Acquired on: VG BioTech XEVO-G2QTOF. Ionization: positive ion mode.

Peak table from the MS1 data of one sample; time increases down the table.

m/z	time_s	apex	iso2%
1493.063	324	8.7e2	-
987.504	324	5.9e2	-
529.190	325	1.3e3	-
469.254	325	9.7e2	-
1042.542	325	9.4e2	-
1161.479	325	6.8e2	-
1193.947	325	6.1e2	-
586.227	325	1.6e3	-
107.085	325	1.0e3	-
1152.974	325	9.9e2	-
171.092	325	1.0e3	-
1023.513	325	1.0e3	-
750.381	325	5.7e2	-
459.315	325	9.3e2	-
1462.089	325	6.8e2	-
1167.432	325	1.8e3	-
1119.553	325	9.2e2	-
1161.467	325	7.0e2	-
1271.620	325	6.3e2	-
690.362	325	6.0e2	-
1043.554	325	5.9e2	-
1452.567	325	5.7e2	-
1185.444	325	1.6e3	-
592.295	325	7.5e2	-
398.142	325	5.8e2	-
1351.639	325	9.2e2	-
682.258	325	8.4e2	-
1271.676	325	6.2e2	-
671.345	325	5.8e2	-
689.354	326	1.6e3	-
1152.468	326	1.2e3	-
408.261	326	8.4e2	-
1252.637	326	6.2e2	-
1168.448	326	5.9e2	-
1129.394	326	5.7e2	-
501.322	326	1.6e3	-
749.359	326	8.3e2	-
267.211	326	6.8e2	-
1124.524	326	9.5e2	-
1288.625	326	9.0e2	-
1106.493	326	7.7e2	-
1462.076	326	6.3e2	-
1453.586	326	6.3e2	-
1152.484	326	6.2e2	-
749.378	326	1.3e3	-
143.070	326	8.7e2	-
1251.629	326	7.1e2	-
409.168	326	6.7e2	-
1124.504	326	1.2e3	-
1271.642	326	9.0e2	-
1371.613	326	7.0e2	-
1453.067	326	6.8e2	-
1005.537	326	1.5e3	-
1023.511	326	1.0e3	-
459.310	326	9.4e2	-
365.144	326	7.9e2	-
534.224	326	7.2e2	-
1041.518	326	7.0e2	-
709.377	326	1.0e3	-
1129.424	326	6.1e2	-
1370.642	326	1.1e3	-
769.403	326	1.1e3	-
1351.578	326	8.5e2	-
303.232	326	5.8e2	-
233.192	326	5.7e2	-
1205.479	327	1.5e3	-
1071.497	327	1.3e3	-
1167.445	327	1.3e3	-
255.212	327	1.2e3	-
407.305	327	7.0e2	-
1049.471	327	6.4e2	-
1067.451	327	1.2e3	-
769.391	327	1.1e3	-
1005.515	327	1.0e3	-
1269.680	327	7.2e2	-
484.315	327	6.4e2	-
1023.534	327	1.4e3	-
1129.412	327	1.1e3	-
1101.546	327	8.3e2	-
283.204	327	6.6e2	-
1120.555	327	6.4e2	-
949.338	327	6.4e2	-
281.154	327	9.4e2	-
283.208	327	9.0e2	-
1152.445	327	8.6e2	-
1493.569	327	6.0e2	-
329.247	327	6.0e2	-
435.255	327	1.3e3	-
586.228	327	1.2e3	-
287.238	327	1.0e3	-
1169.456	327	6.4e2	-
1053.494	327	6.1e2	-
95.085	327	6.0e2	-
1067.482	327	1.3e3	-
1153.464	327	9.7e2	-
1192.947	327	8.9e2	-
125.059	327	7.9e2	-
406.282	327	7.6e2	-
1029.487	327	5.9e2	-
171.091	327	8.6e2	-
